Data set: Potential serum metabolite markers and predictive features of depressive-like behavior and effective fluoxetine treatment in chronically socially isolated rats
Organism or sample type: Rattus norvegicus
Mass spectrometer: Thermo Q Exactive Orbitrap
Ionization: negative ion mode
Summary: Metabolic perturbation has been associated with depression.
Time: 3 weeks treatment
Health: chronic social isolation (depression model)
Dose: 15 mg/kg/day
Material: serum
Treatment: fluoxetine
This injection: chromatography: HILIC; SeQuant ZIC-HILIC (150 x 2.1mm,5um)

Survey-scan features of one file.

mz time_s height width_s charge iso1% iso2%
269.9473 379 1.2e4 96 - - -
346.1076 383 1.5e5 13 - - -
482.1339 383 7.5e4 13 - - -
130.0521 383 5.0e4 40 - - -
228.9814 383 3.2e4 13 - - -
348.1122 383 1.8e4 33 - - -
293.0688 383 1.1e4 20 - - -
379.0127 386 5.0e5 13 - - -
108.0229 386 3.4e4 13 - - -
140.0001 386 1.5e4 33 - - -
212.0417 389 2.0e5 13 - - -
197.8085 389 1.5e5 23 - - -
247.0631 389 1.4e5 13 - - -
243.9680 389 1.2e5 86 - - -
185.0229 389 1.1e5 13 - - -
195.8114 389 1.0e5 20 - - -
313.0929 389 9.7e4 10 - - -
74.0249 389 9.2e4 16 - - -
807.4318 389 7.3e4 13 - - -
263.0578 389 6.6e4 10 - - -
99.9267 389 5.1e4 99 - - -
442.1929 389 3.1e4 17 - - -
742.5406 389 2.9e4 17 - - -
671.4654 389 2.2e4 23 - - -
714.5073 389 2.1e4 13 - - -
480.1146 393 2.8e5 13 1 25 -
453.0958 393 1.9e5 13 - - -
75.0089 393 1.9e5 33 - - -
710.2662 393 9.7e4 13 - - -
255.9922 393 7.7e4 13 - - -
247.0280 393 7.6e4 20 - - -
206.9972 393 4.4e4 23 - - -
117.0319 393 4.2e4 13 - - -
248.9707 393 2.2e4 20 - - -
129.0570 396 3.7e5 93 - - -
214.9743 396 3.4e5 13 - - -
289.0386 396 3.1e5 10 - - -
164.0588 396 3.1e5 10 - - -
433.1138 396 2.6e5 13 1 27 -
581.1875 396 2.5e5 13 - - -
